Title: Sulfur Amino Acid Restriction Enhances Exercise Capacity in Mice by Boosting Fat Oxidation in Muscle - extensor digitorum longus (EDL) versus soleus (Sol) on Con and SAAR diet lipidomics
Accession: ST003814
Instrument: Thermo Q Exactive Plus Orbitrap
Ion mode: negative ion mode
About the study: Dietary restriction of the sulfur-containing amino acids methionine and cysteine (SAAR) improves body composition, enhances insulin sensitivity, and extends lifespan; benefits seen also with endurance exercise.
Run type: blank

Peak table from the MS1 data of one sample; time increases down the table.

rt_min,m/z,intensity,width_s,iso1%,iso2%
12.64,319.771,1.9e4,43,-,-
12.64,259.999,1.4e4,9,-,-
12.67,665.547,2.1e4,7,-,-
12.67,431.228,1.9e4,30,-,-
12.67,200.859,1.5e4,33,-,-
12.69,768.312,5.1e4,24,44,-
12.69,672.293,4.3e4,9,-,-
12.69,709.647,2.5e4,14,-,-
12.69,712.622,2.3e4,7,-,-
12.69,707.958,1.9e4,24,-,-
12.69,520.351,1.7e4,24,-,-
12.69,734.950,1.6e4,24,-,-
12.69,341.830,1.6e4,23,-,-
12.69,759.962,1.5e4,19,-,-
12.71,727.602,4.6e4,16,46,-
12.71,353.343,3.3e4,43,-,-
12.71,335.296,3.3e4,14,-,-
12.71,558.174,2.2e4,6,-,-
12.71,369.127,2.2e4,54,-,-
12.71,560.171,2.1e4,7,-,-
12.71,861.451,2.1e4,24,-,-
12.71,761.392,1.5e4,14,-,-
12.71,445.109,1.3e4,9,-,-
12.74,283.417,4.2e4,48,-,-
12.74,665.574,2.8e4,32,-,-
12.74,538.492,1.7e4,10,-,-
12.76,839.584,2.1e4,9,-,-
12.76,553.912,2.0e4,22,-,-
12.76,568.125,2.0e4,26,-,-
12.76,347.171,1.6e4,13,-,-
12.76,833.562,1.5e4,24,-,-
12.76,301.202,1.5e4,29,-,-
12.76,407.293,1.4e4,13,-,-
12.76,662.970,1.4e4,13,-,-
12.79,941.207,4.7e4,10,77,96
12.79,297.047,3.5e4,10,-,-
12.79,224.028,2.5e4,10,-,-
12.79,731.621,2.3e4,16,-,-
12.79,404.105,2.2e4,59,-,-
12.81,239.060,5.5e4,9,-,-
12.81,829.578,5.4e4,11,61,-
12.81,357.156,1.9e4,31,-,-
12.81,239.202,1.9e4,57,-,-
12.81,327.218,1.6e4,11,-,-
12.81,314.928,1.6e4,16,-,-
12.81,327.190,1.5e4,9,-,-
12.81,704.963,1.4e4,22,-,-
12.83,238.870,2.2e4,67,-,-
12.83,302.928,2.0e4,32,-,-
12.83,383.143,1.9e4,47,-,-
12.83,297.135,1.9e4,39,-,-
12.83,387.203,1.8e4,7,-,-
12.83,209.155,1.7e4,20,-,-
12.83,317.124,1.6e4,9,-,-
12.83,269.103,1.4e4,9,-,-
12.86,323.296,4.4e4,13,-,-
12.86,725.642,2.4e4,24,-,-
12.86,271.192,2.0e4,53,-,-
12.86,659.550,1.9e4,50,-,-
12.86,803.633,1.9e4,27,-,-
12.86,293.140,1.2e4,10,-,-
12.88,763.272,2.2e4,31,-,-
12.88,396.146,1.9e4,40,-,-
12.88,423.348,1.8e4,9,-,-
12.91,379.083,2.9e4,133,-,-
12.91,740.590,1.9e4,19,-,-
12.91,297.171,1.8e4,14,-,-
12.93,301.863,2.2e4,60,-,-
12.93,835.507,2.0e4,46,-,-
12.93,313.192,1.6e4,13,-,-
12.95,565.521,2.3e4,10,-,-
12.95,789.635,1.9e4,23,-,-
12.95,245.984,1.8e4,30,-,-
12.95,242.961,1.4e4,11,-,-
12.98,664.293,5.4e4,10,-,-
12.98,403.197,2.2e4,20,-,-
12.98,261.892,2.2e4,29,-,-
12.98,301.166,2.1e4,30,-,-
12.98,655.944,1.8e4,52,-,-
12.98,736.220,1.5e4,24,-,-
13.00,519.348,5.0e4,30,-,-
13.00,212.911,3.0e4,49,-,-
13.00,287.150,2.0e4,17,-,-
13.03,495.304,5.7e4,16,45,-
13.03,637.578,5.5e4,24,45,-
13.03,371.171,1.9e4,24,-,-
13.03,327.190,1.7e4,21,-,-
13.03,465.431,1.4e4,13,-,-
13.03,307.264,1.3e4,11,-,-
13.05,623.565,2.2e4,17,-,-
13.05,255.160,1.8e4,24,-,-
13.05,295.264,1.7e4,10,-,-
13.05,286.036,1.7e4,14,-,-
13.05,439.416,1.5e4,9,-,-
13.05,234.872,1.4e4,14,-,-
13.07,651.594,4.0e4,21,-,-
13.07,535.509,2.2e4,11,-,-
13.07,353.216,2.1e4,57,-,-
13.07,389.182,2.1e4,53,-,-
13.07,256.913,2.0e4,39,-,-
13.07,704.964,1.6e4,7,-,-
13.07,267.124,1.6e4,19,-,-
13.07,998.767,1.4e4,6,-,-
13.10,369.338,2.6e4,10,-,-
13.10,384.943,2.1e4,39,-,-
13.10,219.855,2.0e4,16,-,-
13.10,344.986,1.8e4,29,-,-
13.12,805.663,4.9e4,6,-,-
13.12,975.817,3.8e4,8,73,-
13.12,989.832,3.8e4,8,-,-
13.12,692.960,3.5e4,49,-,-
13.12,522.322,3.4e4,14,-,-
13.12,607.566,3.1e4,13,-,-
13.12,919.881,2.8e4,8,-,-
13.12,200.950,2.5e4,117,-,-
13.12,343.140,2.3e4,21,-,-
13.12,355.286,1.9e4,16,-,-
13.12,863.448,1.8e4,46,-,-
13.14,663.640,3.8e4,7,-,-
13.14,368.361,2.8e4,14,-,-
13.14,723.052,2.3e4,8,-,-
13.14,439.379,2.1e4,38,-,-
13.14,242.221,1.7e4,15,-,-
13.17,947.912,4.1e4,11,-,-
13.17,423.223,2.4e4,51,-,-
13.17,646.954,2.3e4,20,-,-
13.17,201.904,2.3e4,75,-,-
13.17,675.990,2.2e4,44,-,-
13.17,687.970,2.0e4,9,-,-
13.17,503.229,1.5e4,9,-,-
13.19,824.484,4.6e4,10,-,-
13.19,215.129,3.0e4,27,-,-
13.19,468.282,2.9e4,13,-,-
13.19,222.932,1.6e4,21,-,-
13.21,411.348,5.8e4,27,-,-
13.21,801.637,4.7e4,13,-,-
13.21,996.915,4.7e4,7,-,-
13.21,292.061,4.2e4,20,-,-
13.21,290.029,1.5e4,8,-,-
13.24,774.612,5.2e4,8,-,-
13.24,279.164,5.0e4,160,-,-
13.24,772.624,4.8e4,13,-,-
13.24,907.635,3.7e4,7,-,-
13.24,393.298,3.5e4,11,-,-
13.24,295.155,1.8e4,49,-,-
13.24,565.520,1.8e4,11,-,-
13.24,259.823,1.8e4,11,-,-
13.26,748.253,5.7e4,14,-,-
13.26,993.788,4.7e4,10,-,-
13.26,923.634,3.7e4,11,-,-
13.26,595.540,1.9e4,11,-,-
13.26,465.431,1.5e4,13,-,-
13.26,371.207,1.4e4,10,-,-
13.28,771.624,5.2e4,11,-,-
13.28,835.507,4.0e4,17,-,-
13.28,849.638,3.4e4,10,-,-
13.28,255.124,3.3e4,15,-,-
13.28,283.114,2.9e4,15,-,-
13.31,523.330,4.1e4,107,-,-
13.31,479.374,3.7e4,8,-,-
13.31,802.591,3.3e4,8,-,-
13.31,476.338,3.3e4,48,-,-
13.31,777.590,2.7e4,13,-,-
13.33,858.596,4.6e4,6,-,-
13.33,821.510,3.0e4,13,-,-
13.33,299.114,2.5e4,60,-,-
13.33,474.286,2.5e4,44,-,-
13.35,767.565,4.7e4,20,-,-
13.35,688.967,3.4e4,166,-,-
13.35,646.954,3.3e4,83,-,-
13.35,495.303,3.1e4,10,-,-
13.35,675.990,2.9e4,60,-,-
13.35,259.082,2.8e4,127,-,-
13.35,209.155,2.7e4,14,-,-
13.35,966.763,2.4e4,41,-,-
13.35,836.509,1.9e4,16,-,-
13.38,689.966,4.6e4,148,-,-
13.38,341.966,3.2e4,78,-,-
13.38,418.901,2.6e4,6,-,-
13.38,419.314,2.4e4,6,-,-
13.38,259.155,2.2e4,84,-,-
13.38,298.247,1.9e4,8,-,-
13.38,339.928,1.9e4,20,-,-
13.40,802.636,3.1e4,18,-,-
13.40,768.312,2.3e4,13,-,-
13.40,863.599,2.1e4,14,-,-
13.40,200.805,1.9e4,21,-,-
13.42,297.047,2.8e4,6,-,-
13.42,619.568,2.6e4,18,-,-
13.42,221.889,2.4e4,37,-,-
13.42,758.948,2.3e4,34,-,-
13.42,225.025,1.8e4,6,-,-
13.42,384.931,1.6e4,13,-,-
13.45,446.103,4.6e4,249,-,-
13.45,612.521,3.8e4,11,-,-
13.45,761.591,2.7e4,36,-,-
13.45,712.365,2.1e4,7,-,-
13.45,331.140,2.1e4,37,-,-
13.47,239.060,4.8e4,10,-,-
13.47,721.647,4.1e4,30,-,-
